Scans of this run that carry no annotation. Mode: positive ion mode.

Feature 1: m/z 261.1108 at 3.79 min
**dominant** 77.0463	143.0994	149.1147	153.0726	163.1190	203.0630	219.0638	219.0988	225.1211	225.1412	235.0679	237.0730	237.1039	249.1236
**intermediate** 192.1801	243.1396

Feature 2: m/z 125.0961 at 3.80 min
**dominant** 125.0942
**intermediate** 106.0253	107.0840
**minor** 83.0499	84.0855	91.0557	102.9669

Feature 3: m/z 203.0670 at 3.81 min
**dominant** 203.0639
**intermediate** 97.9939	98.0613	99.0740	125.0990	143.0965	185.0261	185.1421	186.9940

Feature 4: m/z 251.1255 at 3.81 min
**dominant** 251.1293
**minor** 119.0888	184.1114	191.0722	191.1000	192.0413	211.0664	211.1303	223.0980	230.0553	232.1135	233.1155	249.1370

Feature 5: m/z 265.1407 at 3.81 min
**dominant** 82.9907	99.0241	105.0389	105.0737	123.0837	124.0308	141.0889	143.1050	165.0679	167.1441	179.0416	191.0480	194.0860	207.1223	219.1013	229.1242	231.0947	242.8890	243.0710	249.1477	249.1957	263.1616

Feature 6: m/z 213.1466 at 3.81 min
**dominant** 101.0032	150.0661	213.1462
**intermediate** 111.0778	139.0699	150.0453	151.1208	153.0901	161.9973	176.1472	177.0429	177.1237	185.1125	191.0516	194.1182	195.1057	195.1399	197.0034	199.0211
**minor** 79.9973	195.9907

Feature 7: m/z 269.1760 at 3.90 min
**dominant** 269.1795
**intermediate** 83.0755	97.0679	99.0790	103.0600	105.0099	105.0687	125.0597	128.9564	133.1016	149.1009	149.1361	156.0751	160.1206	167.1464	177.1208	178.1301	179.1386	211.1377	213.1506	224.1730	267.1541

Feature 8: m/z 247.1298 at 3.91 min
**dominant** 247.1335
**intermediate** 83.0873	103.0445	109.0874	109.1038	124.0886	146.0332	162.0084	163.1131	173.1215	189.1172	203.0639	207.0664	209.9608	211.1756	214.1556	218.0220	226.0498	229.1330	241.0701	243.0273
**minor** 238.0040

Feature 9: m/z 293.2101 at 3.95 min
**dominant** 275.1961
**intermediate** 95.0769	105.0735	141.0945	143.0946	155.0888	179.1418	189.1018	203.0414	204.0640	257.1928	273.1779	276.2083	277.1735	291.1631
**minor** 109.0682	147.1220	153.1262	161.1256	175.0938	209.0897	247.2005

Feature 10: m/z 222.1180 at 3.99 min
**dominant** 95.0490	99.0848	114.0356	117.0583	120.0874	137.0885	162.0953	163.0728	165.0861	167.0252	181.1613	204.0969	204.1660	205.1376	207.1616
**intermediate** 151.9421

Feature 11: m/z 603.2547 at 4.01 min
**dominant** 365.1310
**intermediate** 261.1066	366.1359
**minor** 261.0619	349.1978	363.1939	367.1525	367.2001

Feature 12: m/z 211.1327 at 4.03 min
**dominant** 99.0446	105.0375	149.0587	179.0384	193.1252
**intermediate** 99.0803	101.0632	109.0660	111.0834	119.0677	119.0857	153.1162	155.0972	169.0833	175.0960	175.1433	176.1128	189.0388	193.0871	194.1259	194.1685	205.0673

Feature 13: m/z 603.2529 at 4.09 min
**dominant** 365.1344
**intermediate** 261.1094	366.1444
**minor** 259.1301	262.1129	363.1572	365.2012	367.1461

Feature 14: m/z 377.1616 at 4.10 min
**dominant** 105.0270	125.1007	149.0555	160.9936	209.1205	258.1034	277.0739	295.0947	375.1704
**intermediate** 95.0528	128.0801	138.0620	161.1023	177.0707	211.1423	213.1136	215.0235	261.1103	285.0791	295.0808	297.1537	359.2153

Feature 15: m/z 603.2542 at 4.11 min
**dominant** 261.1088	365.1314
**intermediate** 366.1392
**minor** 254.1227	363.1836	367.1428	387.1892

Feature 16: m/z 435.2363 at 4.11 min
**dominant** 261.1084	435.2319
**intermediate** 163.0503	163.0750	174.0466	180.0818	181.0106	193.0815	213.1155	227.1121	229.1277	245.1130	247.1028	261.0695	262.1151	305.1886	393.1340	401.1991	401.2239	417.2791	433.2189	433.2570

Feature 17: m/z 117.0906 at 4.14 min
**dominant** 117.0898
**intermediate** 89.0683

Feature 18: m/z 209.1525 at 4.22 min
**dominant** 209.1493
**intermediate** 111.0472	124.0469	133.1020	135.0474	137.1033	149.0571	162.9442	163.0399	173.1257	175.1474	177.0542	191.1124	191.1364	192.1514
**minor** 99.0448	123.0815	143.9982	175.1084	176.0812	195.2365	205.0618

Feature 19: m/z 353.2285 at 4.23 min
**dominant** 351.2130	353.2278
**intermediate** 97.0687	175.1131	183.0948	351.1608
**minor** 117.0735	143.1099	161.0991	215.0239	235.1471	251.1334	253.1251	295.1165	303.0624	307.1898	315.1375	333.2049	335.2392	336.1907	337.0472	339.0143

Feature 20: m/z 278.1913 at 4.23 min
**dominant** 90.9662	117.0661	127.0882	154.0329	157.0702	159.0674	166.1198	193.0954	206.0943	207.1198	221.1394	233.1140	233.1385	237.0998	243.1520	275.0561
**intermediate** 105.0751	179.0601	192.9743	200.1252	234.1435	235.1131

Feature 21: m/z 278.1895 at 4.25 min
**dominant** 218.1125	278.1854
**intermediate** 95.0818	101.0577	105.0367	105.0672	167.1027	169.1276	178.0506	178.0666	179.0822	191.0852	197.0200	204.0935	220.8805	231.1048	233.1331	237.0965	257.0556	259.1387	276.1349
**minor** 231.1382

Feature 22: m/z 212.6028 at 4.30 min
**dominant** 105.0362	106.0351	135.1209	149.0396	149.0594	149.1280	151.0519	159.1153	175.1424	177.0925	177.1234	177.1603	178.9987	191.0176	191.0693	193.0867	193.1218	195.1369	195.1607	196.1089	204.0993	211.0910

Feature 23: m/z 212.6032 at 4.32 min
**dominant** 149.0608
**intermediate** 95.0812	105.0350	125.1005	133.8243	135.0836	150.0619	151.0307	151.1369	163.1025	165.1259	167.0289	175.1399	193.1097	194.1542	211.0767
**minor** 99.0415

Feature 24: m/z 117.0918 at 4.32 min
**dominant** 117.0895
**intermediate** 98.4435

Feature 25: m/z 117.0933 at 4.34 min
**dominant** 89.0626	117.0912

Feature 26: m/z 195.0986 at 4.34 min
**dominant** 195.0981
**intermediate** 93.0635	99.9844	109.0911	121.0524	121.1009	131.0717	166.1098	177.0556	177.1182	177.1681

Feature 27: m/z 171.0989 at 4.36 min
**dominant** 155.1027	171.1009
**intermediate** 109.0971	125.0958	139.1128	143.1056	152.1140	167.9520

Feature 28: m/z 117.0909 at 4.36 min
**dominant** 117.0924
**intermediate** 116.1020
**minor** 117.4997

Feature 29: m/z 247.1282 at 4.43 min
**dominant** 247.1283
**minor** 124.0732	124.0880	125.0469	125.0907	168.1097	193.0677	204.0324	215.0192	228.0524	228.1484	229.1022	231.1959	242.1167	243.0876

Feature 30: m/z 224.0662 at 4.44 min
**dominant** 202.1034	207.1370	224.0682
**intermediate** 91.0537	95.0891	105.9845	125.0907	135.0722	136.0737	143.1084	144.1074	161.1288	162.1326	163.1148	177.1022	189.1297	190.9953	195.1394	207.0350	209.0131
**minor** 140.0156	149.0520

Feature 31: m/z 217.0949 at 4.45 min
**dominant** 217.0921
**minor** 97.0502	105.0085	109.0161	113.0966	123.0468	127.1107	137.0517	139.0815	143.1097	149.0228	161.0179	161.9892	177.0849	179.0042	195.1035	197.0059	197.1185	201.1155	201.1563	202.1538	215.0117

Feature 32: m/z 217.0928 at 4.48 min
**dominant** 217.0959
**intermediate** 105.0365	149.0012	177.0787	188.0851	196.9524	201.1328	215.0233
**minor** 161.0303	189.9187

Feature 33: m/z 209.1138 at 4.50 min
**dominant** 209.1146
**intermediate** 105.0371	149.0603
**minor** 81.0724	121.0556	125.0870	125.9891	127.0798	133.1014	135.0837	147.0802	149.0875	151.1014	162.0147	164.1207	175.1547	180.0627	182.1485	185.2054	193.0696	193.1279	193.1614

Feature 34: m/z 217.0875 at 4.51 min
**dominant** 97.0920	147.1059	177.0894	178.9983	195.0971	209.1229
**intermediate** 105.0178	131.0034	160.9851	177.0692	205.0418

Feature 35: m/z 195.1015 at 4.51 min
**dominant** 105.0339	140.0574	149.0572
**intermediate** 82.9800	107.0826	125.8516	134.0646	139.0518	139.9174	141.0534	150.0419	176.0673	177.1130	189.0549

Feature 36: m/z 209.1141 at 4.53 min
**dominant** 209.1105
**intermediate** 105.0194	113.0591	127.0696	145.0615	149.0617	163.0293	169.0504	173.1077	181.0957
**minor** 95.8602	115.0766	131.9642	202.0732	202.9590

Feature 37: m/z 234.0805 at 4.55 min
**dominant** 234.0824
**intermediate** 109.0335	159.0556	174.1346	175.1091	217.0708	217.1164	217.1447	229.0586
**minor** 231.9040

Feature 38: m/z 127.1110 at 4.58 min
**dominant** 109.1014	127.1125

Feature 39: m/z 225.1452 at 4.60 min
**dominant** 225.1440
**intermediate** 207.1306
**minor** 93.0690	95.0850	110.0955	140.0576	147.1126	147.9859	173.1169	183.1314	192.1719	193.0373	197.0043	207.1698	215.0327

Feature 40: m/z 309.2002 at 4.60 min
**dominant** 291.1932	309.1956
**intermediate** 93.0610	149.0935	156.1137	175.1381	177.1299	178.1286	181.0748	207.1042	217.1586	230.1379	247.0875	267.0616	273.1768	275.1943	278.2095	292.1784	293.2112	307.1545	307.1881	307.2307

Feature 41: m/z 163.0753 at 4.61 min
**dominant** 89.0596	101.1002	105.0335	106.0152	107.0763	121.0233

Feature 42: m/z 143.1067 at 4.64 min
**dominant** 107.0752	107.0888	125.0939

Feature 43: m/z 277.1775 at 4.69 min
**dominant** 277.1788
**intermediate** 275.2701
**minor** 105.0264	135.1124	152.0988	173.0373	219.1021	231.1510	231.2085	237.1412	254.9797	259.2076	261.1100	261.1891	275.1456	275.1768

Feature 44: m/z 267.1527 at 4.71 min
**dominant** 267.1555
**intermediate** 111.0687	165.0840	265.2094	265.2468
**minor** 156.9391	159.1229	168.0960	183.0967	189.1293	199.0379	222.1430	238.2567	243.0580	245.0584	248.0811	249.1372	249.1723	250.1958	251.1524

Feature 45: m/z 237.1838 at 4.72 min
**dominant** 143.1109	163.0759	237.1825
**intermediate** 81.0734	95.0482	105.0401	113.0493	113.0973	117.0951	125.0918	135.0520	151.1154	155.1095	159.0182	163.0594	169.1255	217.1161	219.1314	221.1548	227.0448	232.1051
**minor** 127.0968

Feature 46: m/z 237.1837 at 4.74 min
**dominant** 237.1863
**intermediate** 127.1150	143.1104	151.0588	151.1093	155.1032	163.0476	163.0639
**minor** 93.0703	105.0266	115.0660	127.0776	133.0716	135.1100	139.1452	145.1038	156.1078	163.1165	175.1083	192.0609	225.1179	228.0547

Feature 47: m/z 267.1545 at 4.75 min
**dominant** 105.0321	121.1082	127.1208	133.0843	149.1037	161.0865	193.1236	207.1345	249.0550	261.0871
**intermediate** 85.0442	161.9949	190.0155	197.0097	223.2052	235.0753	250.2667	251.1949	257.0693	261.1169	265.1040
**minor** 141.9080

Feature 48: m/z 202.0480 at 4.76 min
**dominant** 89.0612	101.9443	125.0936	161.0973	183.0975	185.1178

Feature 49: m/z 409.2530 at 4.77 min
**dominant** 409.2507
**intermediate** 251.1698	407.2473
**minor** 112.0846	172.1192	183.0909	186.0990	186.1210	211.9904	225.0982	229.1620	247.1369	249.1463	331.2043	333.1480	339.2097	345.2927	357.2519	389.0321	391.2475	391.2720	407.2019

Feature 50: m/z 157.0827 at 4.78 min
**dominant** 157.0804
**intermediate** 96.0861	115.0759	139.1149
**minor** 97.1018	125.9228

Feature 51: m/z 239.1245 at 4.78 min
**dominant** 163.0744	239.1223
**intermediate** 86.1072	97.0645	105.0293	111.0822	118.0889	125.0981	139.0540	139.0805	155.0997	159.0593	164.0537	164.0775	183.0713	191.0559	202.1199	220.1737	221.1072	221.1790	223.1075	227.0929

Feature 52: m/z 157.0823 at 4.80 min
**dominant** 157.0833
**intermediate** 114.0683	139.1174
**minor** 111.1160	138.0978	139.0744

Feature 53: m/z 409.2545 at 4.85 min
**dominant** 409.2535
**intermediate** 165.1245
**minor** 91.0555	111.1165	139.0763	143.0835	158.0883	183.0892	185.0974	219.0992	227.9895	236.0958	261.1438	277.1411	283.1489	293.1745	305.1788	319.2076	343.0380	407.1641	407.2171	407.2473

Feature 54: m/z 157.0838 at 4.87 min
**dominant** 99.0801	110.1000	133.0670

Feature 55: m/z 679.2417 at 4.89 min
**dominant** 337.1039	365.1370
**intermediate** 338.1110	366.1414	367.1392
**minor** 155.1039	191.1015	208.0623	243.0995	265.1198	293.1710	336.0452	337.0363	351.2039	353.1866	364.2102	366.0722	375.1841	383.1662	409.1891	421.1306	452.1026

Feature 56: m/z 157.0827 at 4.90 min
**dominant** 157.0826
**intermediate** 87.0416	110.1013	121.0645	140.1207
**minor** 113.0967	139.0560

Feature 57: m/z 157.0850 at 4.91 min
**dominant** 157.0832
**intermediate** 110.0729	110.0943

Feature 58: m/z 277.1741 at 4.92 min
**dominant** 277.1765
**intermediate** 154.0917	221.0664	221.1883	222.2017	237.1490	260.1505	261.2043
**minor** 85.0878	131.0808	179.1441	205.0717	217.0649	217.1463	219.1284	233.2367	237.0154	259.2117	261.2409	269.1064	271.1291	275.1604

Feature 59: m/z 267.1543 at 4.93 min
**dominant** 267.1534
**intermediate** 93.0642	97.0982	137.0917	151.1127	153.1236	161.0983	177.1281	181.0891	183.0817	183.1017	193.0875	223.1667	233.0757	248.1278	249.1363	250.1195	263.0198	265.1464
**minor** 215.0117	263.1925

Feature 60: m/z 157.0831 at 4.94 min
**dominant** 157.0826
**intermediate** 139.1064
**minor** 138.1333	141.0879

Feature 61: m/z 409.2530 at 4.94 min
**dominant** 409.2516
**intermediate** 183.0987	407.2479
**minor** 105.0653	127.1007	157.0902	171.1132	181.0835	184.1017	207.0895	221.0750	237.1305	247.1370	252.1369	263.1644	269.1340	270.1418	309.1649	339.2239	375.2941	381.1559	391.3192

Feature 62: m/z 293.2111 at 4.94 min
**dominant** 155.1072	275.1975	277.1389	277.2060
**intermediate** 94.0803	96.0865	108.0926	121.1058	123.0795	141.0880	143.0959	179.1309	181.1125	185.1164	209.0518	231.2098	249.2043	249.2297	251.1581	257.1616	271.0846	276.1731

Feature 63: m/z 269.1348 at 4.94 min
**dominant** 269.1319
**intermediate** 93.0436	95.0839	108.0871	125.0919	177.1176	196.9702	215.0148	234.1514	250.1566	251.1872	267.1141	267.1510
**minor** 203.0578	205.1830	237.0714	253.1597

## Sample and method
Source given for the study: environmental samples
MS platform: maXis
Study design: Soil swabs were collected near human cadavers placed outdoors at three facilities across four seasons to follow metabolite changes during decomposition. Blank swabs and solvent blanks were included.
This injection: setting: semi-arid steppe facility; method: reverse phase C18, positive ESI, maXis II; treatment: cadaver decomposition; material: soil swab near human cadaver
Project: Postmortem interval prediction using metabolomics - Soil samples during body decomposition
